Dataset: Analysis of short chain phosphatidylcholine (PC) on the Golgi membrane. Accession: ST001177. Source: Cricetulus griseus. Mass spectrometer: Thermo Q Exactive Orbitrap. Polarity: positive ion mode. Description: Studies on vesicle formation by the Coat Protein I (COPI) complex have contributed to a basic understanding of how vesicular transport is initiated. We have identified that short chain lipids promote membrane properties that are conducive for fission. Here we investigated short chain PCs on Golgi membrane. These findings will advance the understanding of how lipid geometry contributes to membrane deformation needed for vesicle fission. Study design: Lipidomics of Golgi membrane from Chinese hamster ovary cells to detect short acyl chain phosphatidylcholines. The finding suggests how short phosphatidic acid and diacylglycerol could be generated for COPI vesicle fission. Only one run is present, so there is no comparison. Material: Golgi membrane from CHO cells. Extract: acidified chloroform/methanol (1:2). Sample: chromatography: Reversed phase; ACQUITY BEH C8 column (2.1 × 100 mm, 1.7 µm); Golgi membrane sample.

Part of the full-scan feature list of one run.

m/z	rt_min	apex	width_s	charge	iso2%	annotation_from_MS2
359.0279	19.32	1.9e7	7	1	20
429.0883	19.32	1.7e7	7	1	19
355.0694	19.32	1.2e7	7	1	20
685.1418	19.32	9.4e6	7	-	-
367.3202	19.32	8.3e6	10	1	-
341.0174	19.32	7.5e6	7	1	15
712.2331	19.32	5.8e6	7	1	52
666.6036	19.34	2.1e7	10	1	15
589.5547	19.34	7.0e6	9	1	17
798.6809	19.36	2.1e7	7	1	14	HexCer 41:1;O2, C47H91NO8 [M+H]+
631.5658	19.36	1.9e7	9	1	9
780.6706	19.36	1.8e7	6	1	16
828.6834	19.36	8.2e6	11	1	-	PC O-40:2, C48H94NO7P [M+H]+
878.6981	19.36	8.1e6	7	1	-	PC O-44:5, C52H96NO7P [M+H]+
739.4126	19.36	7.7e6	7	1	-
594.5813	19.36	5.3e6	7	1	-
580.6020	19.36	5.3e6	7	1	-
841.7153	19.39	2.8e7	9	1	16	SM 44:2;O2, C49H97N2O6P [M+H]+
822.6723	19.39	2.3e7	9	1	16
837.6813	19.39	2.1e7	10	1	13
852.6833	19.39	1.6e7	9	1	22	PC O-42:4, C50H94NO7P [M+H]+
784.6220	19.41	5.6e6	10	1	-
815.7000	19.44	6.3e8	10	1	15
974.7502	19.44	1.8e7	10	1	24
956.7390	19.44	6.7e6	10	1	24
630.6182	19.46	3.4e8	7	1	13	Cer 42:2;O2, C42H81NO3 [M+H-H2O]+
604.6027	19.46	1.6e8	7	1	10	Cer 40:1;O2, C40H79NO3 [M+H-H2O]+
648.6287	19.46	1.6e8	7	1	11	Cer 42:2;O2, C42H81NO3 [M+H]+
622.6135	19.46	6.0e7	7	1	10	Cer 40:1;O2, C40H79NO3 [M+H]+
670.6104	19.46	1.5e7	7	1	12
264.2682	19.46	1.2e7	9	1	-
656.5821	19.46	6.3e6	7	1	13
612.6082	19.46	5.8e6	7	1	-
812.6973	19.55	5.4e7	10	1	16	HexCer 42:1;O2, C48H93NO8 [M+H]+
794.6864	19.55	4.8e7	10	1	17
753.4286	19.58	8.2e8	9	1	10
758.3822	19.58	1.5e7	9	1	8
774.3565	19.58	8.6e6	9	1	18
651.6478	19.58	5.8e6	11	-	-
607.5662	19.60	1.7e7	7	1	-
565.5554	19.60	1.6e7	9	1	8
829.7171	19.60	1.1e7	9	-	-
313.2733	19.60	9.5e6	9	1	-
583.5659	19.60	8.0e6	9	1	8	C37H75O4+
624.6289	19.60	6.3e6	9	1	8
830.6979	19.63	1.8e7	7	1	15
834.6788	19.63	1.8e7	10	1	25
644.6342	19.63	6.3e6	7	1	14
668.6189	19.63	5.8e6	7	1	-
618.6185	19.65	4.5e7	7	1	10	Cer 41:1;O2, C41H81NO3 [M+H-H2O]+
636.6290	19.65	1.8e7	7	1	-	Cer 41:1;O2, C41H81NO3 [M+H]+
339.2891	19.65	1.3e7	7	1	-
591.5712	19.65	9.5e6	7	1	8
633.5818	19.65	6.7e6	9	1	-
367.3204	19.65	5.4e6	9	1	-	C23H43O3+
609.5813	19.65	5.3e6	9	1	-
791.5003	19.67	1.9e7	7	1	11
634.6466	19.72	3.1e7	10	1	11
699.5956	19.72	2.7e7	6	1	11
608.6343	19.72	1.8e7	7	1	10
732.6175	19.72	1.2e7	6	1	14
767.4436	19.72	9.4e6	7	1	9
481.4126	19.72	8.8e6	7	2	-
684.6138	19.77	6.0e6	9	1	16
758.2225	19.82	7.6e8	7	1	62
632.6340	19.82	1.7e8	7	1	-
650.6446	19.82	7.3e7	7	1	11
672.6264	19.82	1.8e7	7	1	12
299.0613	19.82	9.9e6	7	-	-
781.4594	19.89	8.1e8	7	1	11
786.4133	19.91	2.9e7	7	1	10
802.3878	19.91	1.2e7	9	1	17
809.4900	19.91	5.6e6	10	1	17
819.5316	19.98	1.2e7	7	1	12
712.6457	20.03	1.4e7	7	1	13	TG 40:0, C43H82O6 [M+NH4]+
636.6658	20.03	1.3e7	7	1	11
795.4754	20.03	6.6e6	7	1	10
738.6613	20.08	2.3e7	9	1	14
495.4284	20.08	1.4e7	7	2	-
764.6766	20.13	2.0e7	10	1	-
809.4913	20.17	5.5e8	7	1	13
814.4453	20.17	1.6e7	7	1	11
790.6924	20.17	8.8e6	11	1	-	TG 46:3, C49H88O6 [M+NH4]+
830.4198	20.17	7.2e6	9	1	18
832.2405	20.24	1.3e8	9	1	69
740.6764	20.27	7.2e7	6	1	14
847.5623	20.27	5.5e6	7	1	11
766.6922	20.29	1.3e8	9	1	-
683.6009	20.29	9.4e6	6	1	-
700.6276	20.29	7.9e6	6	-	-
863.6914	20.32	7.1e7	9	1	22
880.7176	20.34	4.7e7	9	1	22
885.6726	20.34	5.4e6	9	1	22
792.7077	20.36	1.5e8	9	1	-
969.8360	20.36	8.8e6	6	1	21
842.7227	20.36	8.0e6	9	1	-	C53H96NO6+
509.4431	20.36	5.8e6	7	2	-
818.7233	20.39	8.1e7	7	1	-
754.6922	20.39	1.3e7	7	1	13	TG 43:0, C46H88O6 [M+NH4]+
780.7077	20.41	3.6e7	7	1	-	TG 45:1, C48H90O6 [M+NH4]+
844.7381	20.41	2.9e7	13	1	-	TG 50:4, C53H94O6 [M+NH4]+
868.7384	20.41	1.3e7	9	1	-
688.6026	20.41	1.1e7	7	1	15	CE 20:5, C47H74O2 [M+NH4]+
837.5221	20.43	3.6e8	9	1	13
842.4766	20.43	8.8e6	6	1	-
806.7229	20.46	2.5e7	9	1	-	TG 47:2, C50H92O6 [M+NH4]+
768.7078	20.48	2.1e8	7	1	15
714.6184	20.48	4.4e7	7	1	16	CE 22:6, C49H76O2 [M+NH4]+
894.7546	20.48	1.4e7	9	1	-
832.7385	20.51	1.5e7	9	1	-
495.4405	20.51	1.2e7	9	1	7
920.7703	20.51	1.0e7	7	1	-
794.7236	20.53	5.2e8	7	1	-
521.4563	20.53	1.9e7	7	1	-	C33H62O5 [M+H-H2O]+
799.6779	20.53	1.4e7	7	1	-
858.7538	20.53	5.9e6	10	1	-	C54H100NO6+
820.7390	20.55	5.3e8	7	1	-	TG 48:2, C51H94O6 [M+NH4]+
870.7544	20.55	3.3e7	9	1	-
825.6934	20.55	1.5e7	7	1	-
906.2592	20.58	1.4e7	7	-	-
907.2598	20.58	1.4e7	6	1	43
547.4720	20.58	8.4e6	9	1	-	C35H64O5 [M+H-H2O]+
846.7544	20.60	3.1e8	9	1	-	TG 50:3, C53H96O6 [M+NH4]+
896.7700	20.60	3.3e7	10	1	-
782.7237	20.60	2.6e7	7	1	14	TG 45:0, C48H92O6 [M+NH4]+
851.7089	20.60	9.2e6	9	1	-
872.7695	20.62	1.1e8	7	1	-
808.7390	20.62	8.3e7	6	1	16
690.6185	20.62	2.0e7	7	1	13	CE 20:4, C47H76O2 [M+NH4]+
865.5530	20.65	1.5e8	6	1	13
834.7542	20.65	1.2e8	6	1	19	TG 49:2, C52H96O6 [M+NH4]+
922.7855	20.65	3.6e7	7	1	-
716.6338	20.65	1.0e7	6	1	18	CE 22:5, C49H78O2 [M+NH4]+
796.7390	20.67	3.3e8	7	1	15	TG 46:0, C49H94O6 [M+NH4]+
860.7696	20.67	4.2e7	7	1	-	TG 51:3, C54H98O6 [M+NH4]+
801.6939	20.67	7.5e6	7	1	-
523.4719	20.70	2.6e7	9	1	9
827.7092	20.70	2.0e7	7	1	-	C51H96NaO6+
948.8013	20.70	1.2e7	7	1	-
822.7548	20.72	7.0e8	9	1	-	TG 48:1, C51H96O6 [M+NH4]+
369.3512	20.72	3.5e8	14	1	5
640.6024	20.72	6.0e6	7	1	-	CE 16:1, C43H74O2 [M+NH4]+
898.7852	20.74	4.6e7	11	1	-
549.4876	20.74	4.3e7	9	1	-
848.7704	20.77	9.7e8	7	1	-
924.8011	20.77	3.5e7	10	1	-	C59H106NO6+
575.5032	20.77	3.1e7	7	1	-
853.7246	20.77	2.0e7	7	1	-
666.6185	20.77	1.5e7	9	1	15	CE 18:2, C45H76O2 [M+NH4]+
886.7846	20.77	6.7e6	11	1	-	TG 53:4, C56H100O6 [M+NH4]+
874.7856	20.79	6.3e8	9	1	-
810.7550	20.79	3.0e7	7	1	18
879.7400	20.79	1.9e7	7	1	-
481.4612	20.79	8.3e6	7	1	-
692.6340	20.79	6.1e6	7	1	-	CE 20:3, C47H78O2 [M+NH4]+
905.7552	20.79	5.9e6	7	1	-
601.5188	20.79	5.9e6	10	1	-
900.8006	20.81	1.4e8	9	1	-
836.7707	20.81	1.1e8	7	1	-	TG 49:1, C52H98O6 [M+NH4]+
780.7442	20.81	1.2e7	9	1	-	C49H94O5 [M+NH4]+
507.4769	20.81	5.4e6	7	1	-
862.7854	20.84	1.5e8	6	1	-	TG 51:2, C54H100O6 [M+NH4]+
806.7598	20.84	1.4e7	7	1	-	C51H96O5 [M+NH4]+
563.5034	20.84	5.4e6	7	1	-
824.7702	20.86	5.3e8	6	1	17
888.8006	20.86	9.7e7	6	1	-	TG 53:3, C56H102O6 [M+NH4]+
551.5032	20.86	6.3e7	9	1	10
893.5839	20.86	4.1e7	6	1	14
926.8159	20.86	3.8e7	9	1	-
855.7404	20.86	2.0e7	7	1	-
950.8162	20.86	1.2e7	13	1	-
880.7765	20.86	8.2e6	9	-	-
829.7248	20.86	7.8e6	6	-	-
850.7860	20.89	8.6e8	9	1	-
906.7918	20.89	8.5e6	9	-	-
577.5188	20.91	9.1e7	10	1	8
876.8017	20.93	1.3e9	7	1	-
603.5344	20.93	5.7e7	9	1	-
881.7556	20.93	2.4e7	9	1	-
952.8316	20.93	6.6e6	13	1	-	C61H110NO6+
914.8151	20.93	5.7e6	11	-	-
369.3512	20.96	1.4e9	7	1	4
902.8167	20.96	8.6e8	7	1	-
509.4927	20.96	7.5e7	7	1	6
668.6339	20.96	7.0e7	7	1	14	CE 18:1, C45H78O2 [M+NH4]+
782.7597	20.96	2.9e7	7	1	16	C49H96O5 [M+NH4]+
838.7861	20.96	2.9e7	7	1	23	TG 49:0, C52H100O6 [M+NH4]+
523.4720	20.96	1.9e7	7	1	7
907.7712	20.96	1.9e7	9	-	-
882.7918	20.96	1.5e7	7	-	-
243.2104	20.96	1.2e7	7	1	-	C18H27+
625.5188	20.96	7.5e6	9	1	-
257.2260	20.96	7.3e6	7	1	-	C19H29+
765.7326	20.96	6.3e6	7	1	-
864.8017	20.98	9.7e7	9	1	20	TG 51:1, C54H102O6 [M+NH4]+
808.7754	20.98	7.6e7	7	1	-	C51H98O5 [M+NH4]+
549.4876	20.98	3.0e7	9	1	-	C35H65O4+
791.7491	20.98	1.3e7	7	1	-
832.7760	20.98	1.2e7	9	1	-
287.2729	20.98	6.0e6	9	1	-	C21H35+
890.8169	21.00	1.3e8	6	1	-
535.5083	21.00	1.0e8	7	1	-
834.7913	21.00	9.9e7	6	1	-	C53H100O5 [M+NH4]+
916.8320	21.00	5.4e7	7	1	-
928.8319	21.00	4.7e7	7	1	-	TG 56:4, C59H106O6 [M+NH4]+
561.5240	21.00	4.1e7	6	1	-
575.5033	21.00	2.6e7	7	1	-
884.8071	21.00	1.5e7	9	1	-
858.7922	21.00	1.4e7	7	1	-
910.8209	21.00	1.4e7	9	1	-
908.8103	21.00	1.3e7	10	1	-
817.7645	21.00	1.3e7	6	1	-
954.8470	21.00	7.9e6	9	1	-	C61H108O6 [M+NH4]+
591.5349	21.00	5.7e6	7	1	-
852.7998	21.03	2.7e8	7	1	15
921.6154	21.03	2.1e7	6	-	-
523.5082	21.03	1.4e7	6	1	-
383.3666	21.03	6.4e6	7	1	-	C28H47+
878.8159	21.05	5.8e8	9	1	19	TG 52:1, C55H104O6 [M+NH4]+
883.7700	21.05	1.2e7	7	1	-
822.7907	21.05	1.0e7	9	1	-
549.5231	21.05	1.0e7	7	1	-
580.5380	21.05	6.6e6	10	-	-
904.8321	21.08	5.2e8	7	1	-	TG 54:2, C57H106O6 [M+NH4]+
605.5500	21.08	2.6e7	9	-	-	C39H74O5 [M+H-H2O]+
909.7855	21.08	1.1e7	7	1	-	C57H106O6 [M+Na]+
930.8478	21.10	1.6e8	9	1	-
810.7908	21.10	8.9e7	7	1	17
551.5032	21.10	5.4e7	7	1	7
793.7641	21.10	1.8e7	7	1	19	C51H100O5 [M+H]+
867.8200	21.10	7.6e6	7	1	-
912.8379	21.10	5.3e6	13	1	-
563.5395	21.12	4.1e8	9	1	-
537.5239	21.12	3.8e8	9	1	8
836.8065	21.12	2.6e8	7	1	-	C53H102O5 [M+NH4]+
819.7802	21.12	4.2e7	7	1	-
892.8315	21.12	3.3e7	9	1	18
860.8069	21.12	3.1e7	9	1	-
886.8221	21.12	1.7e7	9	1	-
956.8637	21.12	1.4e7	7	1	-
841.7619	21.12	1.2e7	9	1	-	C53H102NaO5+
862.8220	21.15	1.5e8	7	1	-
589.5550	21.15	1.0e8	9	1	-
918.8475	21.15	2.8e7	9	1	-	TG 55:2, C58H108O6 [M+NH4]+
845.7955	21.15	2.2e7	9	1	-
867.7775	21.15	8.5e6	9	1	-
696.6653	21.15	8.1e6	7	1	10	CE 20:1, C47H82O2 [M+NH4]+
881.8353	21.17	3.7e7	9	1	8
944.8633	21.17	9.4e6	9	1	-	TG 57:3, C60H110O6 [M+NH4]+
906.8472	21.19	1.8e8	7	1	19	TG 54:1, C57H108O6 [M+NH4]+
551.5390	21.19	2.7e7	9	1	7
850.8224	21.19	2.4e7	7	1	-
577.5543	21.19	2.3e7	7	1	-
949.6469	21.19	1.4e7	7	1	16
824.8063	21.19	8.9e6	9	1	-
932.8635	21.22	1.5e8	7	1	-	TG 56:2, C59H110O6 [M+NH4]+
958.8793	21.22	6.3e7	7	1	-	TG 58:3, C61H112O6 [M+NH4]+
888.8375	21.22	2.1e7	14	1	-
876.8385	21.22	9.2e6	7	1	-
565.5549	21.24	2.4e8	9	1	9
838.8215	21.24	8.7e7	9	1	19
579.5342	21.24	2.3e7	10	1	10
821.7954	21.24	1.7e7	9	1	19
606.5534	21.24	1.1e7	9	-	-
920.8616	21.24	1.0e7	10	1	23	C58H114NO6+
591.5707	21.27	1.5e8	7	1	10
864.8377	21.27	1.3e8	7	1	21
847.8115	21.27	1.7e7	7	1	-
946.8791	21.27	9.7e6	9	1	-	C60H112O6 [M+NH4]+
984.8948	21.27	8.8e6	9	1	-	TG 60:4, C63H114O6 [M+NH4]+
869.7924	21.27	8.0e6	9	1	-
631.5658	21.27	7.8e6	10	1	-	C41H75O4+
890.8533	21.29	4.5e7	9	1	-
617.5865	21.29	1.7e7	9	1	-
914.8535	21.29	6.3e6	10	1	-
934.8783	21.31	6.0e7	7	1	22	TG 56:1, C59H112O6 [M+NH4]+
916.8691	21.31	1.6e7	7	1	-
909.8662	21.31	1.5e7	6	1	6
579.5708	21.31	1.3e7	7	1	9
878.8539	21.31	1.0e7	6	1	-
724.6966	21.31	9.2e6	7	1	16	CE 22:1, C49H86O2 [M+NH4]+
605.5865	21.31	7.1e6	7	1	10
852.8379	21.31	6.4e6	7	1	19
750.7122	21.31	5.2e6	7	1	-	CE 24:2, C51H88O2 [M+NH4]+
960.8950	21.34	7.5e7	7	1	-
977.6783	21.34	1.7e7	6	1	19
986.9105	21.36	3.8e7	9	1	-	TG 60:3, C63H116O6 [M+NH4]+
593.5864	21.39	5.1e7	6	1	9
892.8686	21.39	3.5e7	7	1	21
619.6022	21.39	2.9e7	7	1	11
867.8566	21.39	1.5e7	6	1	8
974.9106	21.39	6.3e6	7	1	25	TG 59:2, C62H116O6 [M+NH4]+
948.8919	21.39	5.6e6	11	1	-
918.8845	21.41	1.5e7	7	1	-
752.7281	21.43	1.5e7	7	1	16	CE 24:1, C51H90O2 [M+NH4]+
988.9260	21.46	2.1e7	7	1	23
962.9066	21.46	1.9e7	14	1	23	TG 58:1, C61H116O6 [M+NH4]+
621.6182	21.50	8.5e6	6	1	11
920.9000	21.50	7.9e6	7	1	22
647.6338	21.50	7.8e6	9	1	10
